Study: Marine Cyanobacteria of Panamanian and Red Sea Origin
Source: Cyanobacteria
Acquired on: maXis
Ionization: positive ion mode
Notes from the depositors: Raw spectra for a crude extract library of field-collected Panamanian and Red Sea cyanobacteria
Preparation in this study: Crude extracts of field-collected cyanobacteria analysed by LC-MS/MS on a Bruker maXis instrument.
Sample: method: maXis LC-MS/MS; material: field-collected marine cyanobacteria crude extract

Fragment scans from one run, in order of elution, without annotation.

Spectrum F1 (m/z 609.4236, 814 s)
mz[284.259]=35
mz[566.422]=22
mz[606.436]=86
mz[606.478]=26
mz[607.412]=26
mz[607.582]=25
mz[609.415]=1000

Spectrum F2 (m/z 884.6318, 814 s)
mz[118.122]=118
mz[122.096]=153
mz[328.141]=108
mz[330.163]=79
mz[374.161]=133
mz[392.175]=76
mz[515.243]=122
mz[531.233]=212
mz[537.286]=74
mz[548.248]=103
mz[549.245]=189
mz[550.242]=93
mz[550.274]=92
mz[558.223]=108
mz[559.224]=112
mz[591.260]=347
mz[592.259]=236
mz[608.260]=228
mz[609.272]=336
mz[610.273]=188
mz[657.285]=73
mz[824.597]=100
mz[825.597]=178
mz[827.567]=87
mz[869.562]=124
mz[882.634]=77
mz[882.737]=76
mz[884.624]=1000

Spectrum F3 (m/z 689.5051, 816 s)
mz[109.090]=46
mz[122.091]=68
mz[126.058]=44
mz[149.060]=41
mz[241.081]=34
mz[337.330]=37
mz[391.168]=32
mz[391.286]=58
mz[393.264]=32
mz[449.253]=85
mz[465.247]=193
mz[467.260]=98
mz[468.264]=67
mz[521.291]=35
mz[534.801]=42
mz[577.372]=336
mz[578.375]=128
mz[579.385]=360
mz[579.530]=41
mz[580.393]=88
mz[581.389]=47
mz[629.483]=39
mz[686.545]=50
mz[687.392]=38
mz[687.462]=72
mz[687.559]=90
mz[687.648]=59
mz[689.497]=1000

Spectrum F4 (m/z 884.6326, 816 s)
mz[118.125]=90
mz[122.095]=49
mz[284.171]=74
mz[301.160]=49
mz[303.190]=62
mz[346.159]=59
mz[374.159]=96
mz[375.165]=111
mz[409.220]=50
mz[531.235]=74
mz[532.246]=83
mz[549.253]=53
mz[550.252]=72
mz[559.240]=75
mz[591.261]=332
mz[592.265]=72
mz[593.264]=48
mz[608.259]=74
mz[609.266]=178
mz[610.286]=60
mz[772.496]=78
mz[824.597]=138
mz[825.599]=72
mz[826.608]=53
mz[870.565]=67
mz[881.569]=62
mz[881.675]=76
mz[884.624]=1000

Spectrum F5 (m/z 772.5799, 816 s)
mz[151.077]=71
mz[161.093]=69
mz[166.096]=58
mz[194.127]=105
mz[207.098]=71
mz[207.138]=151
mz[211.093]=72
mz[243.177]=83
mz[266.143]=55
mz[267.156]=99
mz[279.158]=168
mz[335.217]=341
mz[336.222]=75
mz[353.163]=59
mz[391.281]=428
mz[392.283]=127
mz[424.262]=68
mz[519.369]=57
mz[520.376]=109
mz[522.378]=95
mz[576.429]=88
mz[660.432]=71
mz[768.683]=59
mz[769.731]=157
mz[770.604]=99
mz[770.749]=160
mz[772.570]=1000

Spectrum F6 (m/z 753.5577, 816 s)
mz[165.125]=58
mz[184.078]=47
mz[250.144]=41
mz[279.139]=71
mz[281.043]=58
mz[343.301]=72
mz[363.298]=41
mz[423.249]=40
mz[609.428]=42
mz[749.580]=71
mz[749.695]=79
mz[750.583]=39
mz[750.677]=70
mz[750.776]=49
mz[751.493]=87
mz[751.572]=211
mz[751.674]=99
mz[751.779]=95
mz[753.548]=1000

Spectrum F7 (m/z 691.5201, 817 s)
mz[119.083]=19
mz[122.095]=24
mz[321.227]=21
mz[334.306]=20
mz[335.108]=25
mz[337.121]=16
mz[384.728]=19
mz[436.362]=21
mz[449.249]=20
mz[465.250]=34
mz[466.240]=24
mz[467.261]=91
mz[468.262]=34
mz[523.331]=19
mz[524.321]=21
mz[561.450]=17
mz[564.382]=20
mz[577.376]=65
mz[578.378]=62
mz[579.387]=290
mz[580.392]=128
mz[581.393]=49
mz[631.995]=18
mz[635.445]=17
mz[648.446]=17
mz[688.671]=23
mz[689.497]=260
mz[691.513]=1000

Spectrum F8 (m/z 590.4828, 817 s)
mz[326.272]=33
mz[348.247]=42
mz[349.253]=49
mz[545.441]=55
mz[557.505]=35
mz[575.529]=87
mz[587.407]=81
mz[588.402]=55
mz[588.445]=31
mz[588.517]=30
mz[590.476]=1000

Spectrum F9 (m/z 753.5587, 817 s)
mz[123.106]=39
mz[161.128]=31
mz[176.034]=31
mz[396.203]=32
mz[423.275]=37
mz[431.237]=38
mz[441.290]=24
mz[469.306]=23
mz[515.378]=27
mz[645.440]=41
mz[712.374]=26
mz[742.531]=32
mz[749.481]=29
mz[749.542]=54
mz[749.600]=33
mz[749.961]=24
mz[750.515]=29
mz[750.604]=22
mz[750.783]=24
mz[751.026]=32
mz[751.570]=321
mz[751.787]=27
mz[753.551]=1000

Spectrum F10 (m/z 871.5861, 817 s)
mz[209.084]=63
mz[221.083]=112
mz[241.087]=72
mz[259.096]=150
mz[277.106]=126
mz[287.091]=204
mz[295.114]=81
mz[305.103]=183
mz[306.114]=77
mz[323.115]=391
mz[379.179]=82
mz[380.184]=77
mz[391.274]=77
mz[533.260]=130
mz[534.269]=145
mz[558.242]=61
mz[565.275]=61
mz[591.265]=62
mz[592.266]=431
mz[593.274]=729
mz[594.277]=326
mz[594.357]=102
mz[811.583]=64
mz[812.600]=91
mz[815.559]=68
mz[867.644]=77
mz[868.643]=106
mz[871.578]=1000

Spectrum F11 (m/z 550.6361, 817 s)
mz[122.093]=60
mz[137.132]=60
mz[147.119]=74
mz[262.250]=53
mz[276.269]=114
mz[294.281]=49
mz[299.354]=53
mz[352.311]=45
mz[379.170]=61
mz[451.209]=40
mz[460.368]=44
mz[479.247]=43
mz[507.269]=46
mz[514.502]=57
mz[532.511]=60
mz[533.515]=67
mz[547.330]=43
mz[548.607]=48
mz[550.630]=1000

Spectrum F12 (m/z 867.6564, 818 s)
mz[207.139]=46
mz[279.086]=51
mz[297.099]=38
mz[305.104]=53
mz[323.113]=42
mz[362.156]=36
mz[430.295]=98
mz[431.320]=42
mz[459.214]=54
mz[486.359]=58
mz[519.367]=112
mz[520.231]=67
mz[520.370]=37
mz[533.256]=325
mz[534.252]=55
mz[591.254]=50
mz[592.271]=392
mz[593.138]=39
mz[593.278]=1000
mz[594.277]=250
mz[793.590]=36
mz[810.587]=57
mz[851.139]=49
mz[863.679]=47
mz[864.564]=84
mz[864.614]=56
mz[865.534]=36
mz[867.644]=254

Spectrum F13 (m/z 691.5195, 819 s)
mz[105.068]=17
mz[121.099]=26
mz[122.097]=30
mz[152.133]=26
mz[223.069]=19
mz[353.125]=35
mz[366.292]=18
mz[404.254]=19
mz[408.690]=17
mz[421.882]=18
mz[447.234]=18
mz[448.232]=17
mz[465.245]=92
mz[467.264]=61
mz[468.264]=25
mz[506.315]=23
mz[575.382]=18
mz[575.883]=18
mz[577.371]=101
mz[578.374]=75
mz[579.386]=334
mz[580.393]=96
mz[581.396]=25
mz[635.454]=20
mz[688.641]=19
mz[689.497]=255
mz[689.628]=20
mz[691.513]=1000

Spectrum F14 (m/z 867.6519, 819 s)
mz[235.103]=35
mz[259.088]=53
mz[288.146]=36
mz[305.112]=40
mz[353.155]=34
mz[362.157]=40
mz[378.157]=68
mz[430.296]=92
mz[431.291]=46
mz[459.219]=43
mz[519.367]=101
mz[520.362]=65
mz[533.254]=181
mz[534.258]=94
mz[586.217]=42
mz[591.263]=41
mz[592.264]=452
mz[593.274]=1000
mz[593.873]=36
mz[594.279]=167
mz[595.434]=40
mz[622.557]=44
mz[759.484]=39
mz[793.588]=41
mz[812.602]=46
mz[863.492]=44
mz[864.565]=66
mz[865.485]=37

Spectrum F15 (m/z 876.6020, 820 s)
mz[146.119]=198
mz[209.084]=157
mz[221.081]=193
mz[245.080]=308
mz[259.094]=328
mz[260.095]=150
mz[277.106]=236
mz[287.090]=458
mz[305.100]=817
mz[306.109]=166
mz[323.111]=777
mz[324.121]=164
mz[374.160]=266
mz[379.169]=196
mz[461.225]=169
mz[534.256]=294
mz[535.265]=198
mz[592.260]=193
mz[593.272]=595
mz[594.279]=537
mz[595.281]=383
mz[704.445]=155
mz[815.564]=241
mz[872.575]=743
mz[873.581]=933
mz[874.579]=270
mz[874.658]=157
mz[876.589]=1000

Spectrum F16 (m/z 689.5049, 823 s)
mz[130.159]=42
mz[169.049]=38
mz[203.044]=30
mz[240.059]=35
mz[271.157]=31
mz[294.286]=36
mz[335.113]=50
mz[345.159]=33
mz[353.118]=77
mz[447.234]=37
mz[465.248]=198
mz[466.250]=64
mz[467.256]=73
mz[468.274]=58
mz[577.371]=542
mz[578.372]=143
mz[579.388]=193
mz[580.395]=121
mz[623.526]=38
mz[633.450]=35
mz[673.407]=33
mz[685.465]=40
mz[686.382]=36
mz[686.643]=33
mz[687.473]=68
mz[687.632]=31
mz[687.689]=52
mz[689.499]=1000

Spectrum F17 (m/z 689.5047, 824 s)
mz[117.940]=26
mz[121.099]=37
mz[122.096]=22
mz[146.114]=23
mz[169.053]=22
mz[311.201]=28
mz[353.122]=54
mz[391.178]=23
mz[409.183]=26
mz[414.398]=26
mz[421.249]=27
mz[448.239]=36
mz[465.246]=146
mz[466.247]=84
mz[467.249]=46
mz[521.300]=34
mz[522.310]=24
mz[564.924]=26
mz[576.906]=23
mz[577.370]=528
mz[578.370]=103
mz[579.381]=33
mz[580.379]=50
mz[686.368]=28
mz[686.509]=39
mz[687.465]=44
mz[687.517]=24
mz[689.496]=1000

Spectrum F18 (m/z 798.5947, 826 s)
mz[108.082]=335
mz[111.112]=316
mz[205.162]=430
mz[221.081]=500
mz[221.179]=487
mz[237.107]=538
mz[277.073]=253
mz[279.089]=418
mz[313.087]=468
mz[361.201]=443
mz[423.274]=386
mz[444.204]=260
mz[462.215]=342
mz[531.277]=297
mz[574.331]=506
mz[575.327]=285
mz[686.453]=601
mz[687.458]=1000
mz[688.462]=601
mz[734.587]=297
mz[778.621]=418
mz[794.732]=399
mz[795.594]=608
mz[795.751]=380
mz[796.477]=487
mz[796.590]=645
mz[796.664]=430
mz[796.772]=1000

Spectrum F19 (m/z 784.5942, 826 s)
mz[145.060]=50
mz[187.073]=105
mz[205.084]=56
mz[207.099]=47
mz[215.071]=93
mz[233.079]=152
mz[235.093]=40
mz[251.091]=131
mz[253.263]=41
mz[261.073]=210
mz[279.086]=1000
mz[280.090]=56
mz[297.095]=318
mz[353.159]=50
mz[361.233]=60
mz[417.299]=47
mz[477.316]=48
mz[479.708]=36
mz[505.278]=41
mz[595.419]=62
mz[617.394]=193
mz[672.453]=44
mz[674.453]=43
mz[677.417]=133
mz[707.553]=62
mz[729.525]=127
mz[782.574]=55
mz[782.757]=36

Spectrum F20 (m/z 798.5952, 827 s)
mz[221.201]=44
mz[279.091]=40
mz[417.241]=39
mz[574.331]=34
mz[629.604]=41
mz[630.413]=44
mz[686.460]=191
mz[687.464]=110
mz[688.491]=30
mz[709.631]=63
mz[742.520]=28
mz[794.561]=44
mz[794.624]=53
mz[795.532]=47
mz[795.670]=45
mz[795.735]=33
mz[796.467]=31
mz[796.698]=47
mz[798.586]=1000

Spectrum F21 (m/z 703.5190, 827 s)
mz[279.205]=61
mz[334.934]=87
mz[344.357]=80
mz[461.250]=67
mz[479.267]=89
mz[482.289]=76
mz[531.258]=83
mz[591.395]=334
mz[593.384]=52
mz[637.410]=70
mz[640.522]=56
mz[700.548]=89
mz[700.612]=87
mz[701.433]=121
mz[701.471]=133
mz[701.527]=56
mz[701.578]=74
mz[701.662]=89
mz[703.510]=1000

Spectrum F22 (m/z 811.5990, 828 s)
mz[146.115]=75
mz[148.132]=78
mz[223.205]=72
mz[537.246]=115
mz[723.534]=69
mz[807.544]=52
mz[808.538]=86
mz[808.753]=77
mz[809.534]=96
mz[809.666]=95
mz[809.795]=96
mz[811.592]=1000

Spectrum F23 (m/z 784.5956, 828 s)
mz[108.082]=103
mz[150.038]=112
mz[159.084]=103
mz[161.100]=105
mz[177.091]=130
mz[187.077]=110
mz[187.103]=108
mz[203.080]=105
mz[205.085]=305
mz[207.107]=161
mz[233.083]=404
mz[235.100]=134
mz[251.093]=383
mz[261.076]=235
mz[279.087]=1000
mz[280.105]=150
mz[284.260]=114
mz[289.155]=90
mz[297.098]=289
mz[409.220]=103
mz[617.405]=179
mz[677.427]=191
mz[729.522]=343
mz[781.625]=92
mz[781.678]=159
mz[782.531]=99
mz[782.608]=101
mz[782.692]=233

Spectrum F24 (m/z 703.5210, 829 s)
mz[147.117]=10
mz[205.094]=10
mz[272.176]=15
mz[325.198]=10
mz[349.128]=13
mz[368.136]=10
mz[407.339]=13
mz[461.249]=13
mz[479.264]=88
mz[480.263]=31
mz[518.305]=12
mz[591.387]=213
mz[592.394]=97
mz[593.406]=26
mz[647.449]=11
mz[699.589]=20
mz[700.535]=11
mz[700.601]=17
mz[700.658]=18
mz[700.778]=11
mz[701.308]=10
mz[701.491]=27
mz[701.587]=15
mz[701.698]=10
mz[703.513]=1000

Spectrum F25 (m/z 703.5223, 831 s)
mz[367.134]=77
mz[461.246]=78
mz[479.259]=321
mz[480.261]=127
mz[591.384]=1000
mz[592.387]=390
mz[593.387]=64
mz[647.445]=44
mz[701.530]=32

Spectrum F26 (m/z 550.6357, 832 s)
mz[135.117]=67
mz[145.100]=104
mz[250.251]=186
mz[262.250]=576
mz[263.256]=93
mz[264.269]=141
mz[270.300]=96
mz[276.268]=159
mz[280.260]=208
mz[281.267]=103
mz[296.299]=105
mz[296.331]=119
mz[298.352]=223
mz[299.342]=75
mz[514.493]=130
mz[532.506]=1000
mz[533.505]=370
mz[534.505]=92
mz[535.497]=94
mz[535.532]=97
mz[547.351]=93
mz[548.262]=54
mz[548.593]=54

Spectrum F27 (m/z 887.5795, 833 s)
mz[374.154]=197
mz[489.232]=126
mz[503.235]=130
mz[504.237]=108
mz[513.232]=106
mz[521.264]=116
mz[531.233]=190
mz[532.233]=124
mz[539.236]=112
mz[548.240]=277
mz[549.243]=437
mz[550.262]=106
mz[551.264]=157
mz[559.229]=116
mz[560.231]=93
mz[577.234]=135
mz[591.262]=642
mz[592.257]=215
mz[593.248]=151
mz[608.255]=327
mz[609.268]=1000
mz[610.274]=636
mz[611.263]=159
mz[814.536]=118
mz[824.579]=126
mz[884.530]=97
mz[884.622]=354
mz[885.644]=321

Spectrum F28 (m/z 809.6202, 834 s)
mz[91.054]=452
mz[128.107]=349
mz[130.157]=508
mz[131.158]=309
mz[146.115]=389
mz[181.053]=381
mz[235.061]=381
mz[253.066]=412
mz[325.087]=317
mz[440.261]=476
mz[703.501]=674
mz[704.504]=365
mz[805.544]=389
mz[805.648]=484
mz[806.520]=635
mz[806.604]=317
mz[806.847]=357
mz[807.526]=1000
mz[807.698]=405

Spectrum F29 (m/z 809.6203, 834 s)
mz[89.095]=479
mz[128.107]=868
mz[130.158]=364
mz[146.118]=843
mz[235.071]=388
mz[263.093]=331
mz[325.098]=397
mz[339.221]=496
mz[496.255]=496
mz[527.350]=835
mz[537.247]=388
mz[703.506]=446
mz[806.545]=314
mz[806.598]=397
mz[806.826]=413
mz[807.548]=1000
mz[807.648]=446

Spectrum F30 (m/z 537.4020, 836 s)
mz[208.207]=102
mz[236.237]=53
mz[252.270]=137
mz[256.264]=31
mz[264.268]=1000
mz[265.270]=211
mz[282.276]=121
mz[283.286]=32
mz[502.496]=96
mz[503.497]=58
mz[520.507]=449
mz[521.508]=146

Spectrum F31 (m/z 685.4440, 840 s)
mz[683.347]=648
mz[683.426]=1000

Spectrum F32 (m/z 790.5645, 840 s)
mz[122.105]=61
mz[123.103]=113
mz[128.106]=1000
mz[129.109]=55
mz[129.143]=50
mz[130.158]=303
mz[495.266]=102
mz[663.441]=75
mz[787.630]=66
mz[788.606]=51
mz[790.574]=68

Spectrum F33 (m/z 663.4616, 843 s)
mz[327.076]=50
mz[383.142]=187
mz[384.143]=33
mz[439.202]=562
mz[440.204]=198
mz[441.204]=43
mz[495.265]=1000
mz[496.267]=346
mz[497.271]=116
mz[551.325]=165
mz[552.328]=93
mz[553.336]=31
mz[607.388]=146
mz[608.389]=77
mz[663.452]=600

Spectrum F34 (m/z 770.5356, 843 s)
mz[101.032]=64
mz[108.080]=1000
mz[109.078]=154
mz[495.256]=43
mz[663.449]=106
mz[725.371]=53
mz[726.380]=45
mz[727.363]=71
mz[728.389]=40
mz[767.665]=84
mz[767.732]=51
mz[768.443]=65
mz[768.523]=40
mz[768.733]=57
mz[770.528]=77

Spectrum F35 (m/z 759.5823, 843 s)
mz[88.123]=108
mz[94.064]=255
mz[100.075]=108
mz[101.069]=85
mz[440.206]=72
mz[495.264]=367
mz[496.269]=198
mz[535.323]=200
mz[536.325]=223
mz[551.322]=270
mz[552.330]=115
mz[607.386]=285
mz[647.443]=359
mz[648.458]=193
mz[649.479]=140
mz[650.916]=110
mz[663.448]=1000
mz[664.453]=191
mz[665.448]=198
mz[756.638]=87
mz[756.706]=100
mz[757.531]=76
mz[758.053]=108

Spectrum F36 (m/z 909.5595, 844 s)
mz[243.086]=89
mz[245.099]=386
mz[246.100]=64
mz[247.080]=75
mz[247.115]=70
mz[247.312]=75
mz[250.152]=102
mz[334.109]=85
mz[537.216]=142
mz[539.229]=75
mz[555.235]=93
mz[558.220]=79
mz[572.239]=116
mz[573.234]=104
mz[574.354]=72
mz[581.219]=273
mz[582.213]=163
mz[587.268]=164
mz[599.223]=76
mz[613.250]=215
mz[615.230]=69
mz[631.250]=761
mz[632.252]=214
mz[633.259]=89
mz[905.623]=75
mz[906.625]=61
mz[907.623]=76
mz[909.550]=1000

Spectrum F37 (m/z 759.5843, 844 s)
mz[57.983]=111
mz[94.068]=88
mz[101.066]=82
mz[122.097]=85
mz[214.182]=103
mz[268.158]=114
mz[440.212]=62
mz[446.342]=96
mz[469.337]=93
mz[495.268]=377
mz[496.272]=160
mz[517.312]=82
mz[518.312]=62
mz[535.323]=431
mz[536.325]=99
mz[551.325]=194
mz[552.333]=143
mz[607.395]=117
mz[647.445]=1000
mz[648.447]=506
mz[650.448]=72
mz[663.450]=518
mz[664.448]=154
mz[665.460]=87
mz[756.512]=90
mz[756.716]=93
mz[757.524]=114
mz[757.661]=75

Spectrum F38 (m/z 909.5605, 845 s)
mz[245.001]=75
mz[245.099]=374
mz[246.183]=122
mz[249.137]=56
mz[302.166]=74
mz[321.102]=61
mz[351.157]=76
mz[537.223]=68
mz[545.282]=70
mz[555.239]=140
mz[558.231]=62
mz[572.228]=152
mz[573.239]=87
mz[581.215]=429
mz[582.209]=208
mz[587.262]=181
mz[588.267]=132
mz[589.265]=58
mz[599.227]=62
mz[613.241]=170
mz[614.240]=57
mz[631.251]=934
mz[632.254]=289
mz[633.252]=143
mz[905.633]=158
mz[906.535]=68
mz[906.618]=78
mz[909.549]=1000

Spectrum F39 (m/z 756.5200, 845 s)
mz[93.055]=78
mz[94.066]=167
mz[95.066]=169
mz[177.111]=96
mz[181.047]=139
mz[181.090]=81
mz[231.120]=106
mz[253.072]=189
mz[271.083]=86
mz[311.078]=129
mz[383.206]=103
mz[405.188]=83
mz[423.193]=146
mz[481.355]=79
mz[496.332]=149
mz[517.316]=86
mz[535.320]=460
mz[535.394]=70
mz[536.309]=161
mz[536.340]=88
mz[647.448]=1000
mz[647.673]=84
mz[648.454]=290
mz[752.726]=76
mz[753.469]=96
mz[753.600]=104
mz[754.433]=68
mz[754.560]=66

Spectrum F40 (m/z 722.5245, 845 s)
mz[495.261]=107
mz[496.261]=41
mz[551.325]=44
mz[663.451]=86
mz[685.434]=1000
mz[686.437]=278
mz[719.531]=34
mz[722.519]=39

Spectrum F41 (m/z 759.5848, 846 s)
mz[94.065]=11
mz[122.096]=12
mz[405.184]=22
mz[423.204]=25
mz[439.210]=13
mz[496.337]=19
mz[517.314]=33
mz[535.324]=129
mz[536.326]=53
mz[537.328]=21
mz[607.371]=10
mz[608.399]=12
mz[647.449]=313
mz[647.532]=17
mz[648.450]=88
mz[649.465]=24
mz[649.559]=11
mz[650.456]=11
mz[654.524]=10
mz[663.457]=18
mz[664.455]=19
mz[755.567]=19
mz[756.647]=12
mz[757.382]=13
mz[757.549]=10
mz[757.631]=13
mz[757.737]=17
mz[759.575]=1000

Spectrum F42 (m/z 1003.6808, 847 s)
mz[180.072]=45
mz[303.131]=69
mz[313.105]=45
mz[331.118]=64
mz[332.121]=49
mz[335.115]=59
mz[337.129]=107
mz[338.145]=45
mz[341.098]=62
mz[349.126]=87
mz[359.120]=85
mz[377.123]=357
mz[378.123]=102
mz[388.175]=46
mz[395.132]=92
mz[396.131]=55
mz[434.179]=73
mz[451.196]=48
mz[452.192]=48
mz[535.234]=58
mz[941.692]=69
mz[943.645]=197
mz[944.654]=63
mz[946.663]=58
mz[999.701]=66
mz[1000.705]=259
mz[1001.708]=288
mz[1003.669]=1000

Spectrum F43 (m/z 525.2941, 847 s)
mz[194.162]=75
mz[522.593]=227
mz[523.267]=386
mz[523.488]=85
mz[523.600]=141
mz[525.287]=1000

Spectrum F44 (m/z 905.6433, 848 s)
mz[245.107]=93
mz[321.097]=133
mz[339.101]=90
mz[537.224]=186
mz[547.248]=120
mz[555.242]=304
mz[556.245]=93
mz[563.266]=105
mz[572.246]=93
mz[581.216]=415
mz[587.268]=216
mz[588.253]=133
mz[591.281]=96
mz[607.247]=209
mz[608.263]=83
mz[614.240]=100
mz[625.258]=83
mz[626.260]=125
mz[631.253]=1000
mz[632.253]=234
mz[694.354]=83
mz[759.563]=94
mz[760.594]=88
mz[843.583]=92
mz[901.573]=101
mz[902.570]=172
mz[903.558]=272
mz[903.622]=395

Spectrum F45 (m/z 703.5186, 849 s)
mz[139.091]=136
mz[146.118]=80
mz[179.010]=56
mz[256.114]=50
mz[263.132]=64
mz[350.157]=52
mz[381.768]=67
mz[479.260]=171
mz[480.268]=96
mz[551.331]=86
mz[591.385]=313
mz[592.398]=178
mz[593.391]=67
mz[634.595]=51
mz[637.400]=90
mz[645.590]=69
mz[685.350]=46
mz[700.375]=95
mz[700.582]=93
mz[701.392]=589
mz[701.573]=105
mz[701.666]=73
mz[703.513]=1000

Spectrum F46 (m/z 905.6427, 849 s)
mz[146.124]=93
mz[267.172]=93
mz[279.165]=87
mz[321.094]=122
mz[322.091]=105
mz[325.210]=89
mz[339.106]=149
mz[537.222]=137
mz[555.235]=232
mz[556.235]=90
mz[571.242]=102
mz[581.207]=326
mz[582.220]=167
mz[587.262]=162
mz[588.258]=109
mz[599.210]=193
mz[607.260]=87
mz[608.259]=161
mz[613.248]=114
mz[623.256]=100
mz[631.249]=1000
mz[632.255]=313
mz[633.257]=133
mz[791.488]=119
mz[845.612]=93
mz[902.621]=127
mz[903.605]=189
mz[903.737]=99

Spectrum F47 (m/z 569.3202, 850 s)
mz[142.940]=94
mz[240.269]=55
mz[268.296]=51
mz[567.298]=239
mz[567.388]=95
mz[567.820]=85
mz[569.312]=1000

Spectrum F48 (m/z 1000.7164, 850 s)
mz[97.099]=92
mz[137.063]=97
mz[185.103]=92
mz[193.129]=99
mz[249.070]=92
mz[259.132]=71
mz[286.120]=92
mz[313.101]=82
mz[331.109]=199
mz[337.126]=173
mz[344.183]=69
mz[349.189]=113
mz[359.110]=150
mz[377.123]=454
mz[389.180]=84
mz[395.129]=149
mz[434.184]=81
mz[451.191]=78
mz[507.261]=147
mz[587.332]=79
mz[809.546]=97
mz[938.690]=79
mz[940.696]=99
mz[943.644]=195
mz[944.660]=121
mz[997.705]=97
mz[998.692]=286
mz[1000.708]=1000

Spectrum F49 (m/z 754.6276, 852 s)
mz[118.083]=269
mz[179.073]=198
mz[181.051]=415
mz[207.062]=415
mz[209.078]=562
mz[235.059]=193
mz[253.075]=1000
mz[254.079]=387
mz[272.081]=377
mz[272.976]=292
mz[348.676]=311
mz[383.204]=608
mz[495.332]=679
mz[496.336]=420
mz[518.300]=184
mz[535.319]=429
mz[647.449]=698
mz[684.429]=231
mz[737.603]=292
mz[751.564]=307
mz[752.408]=203
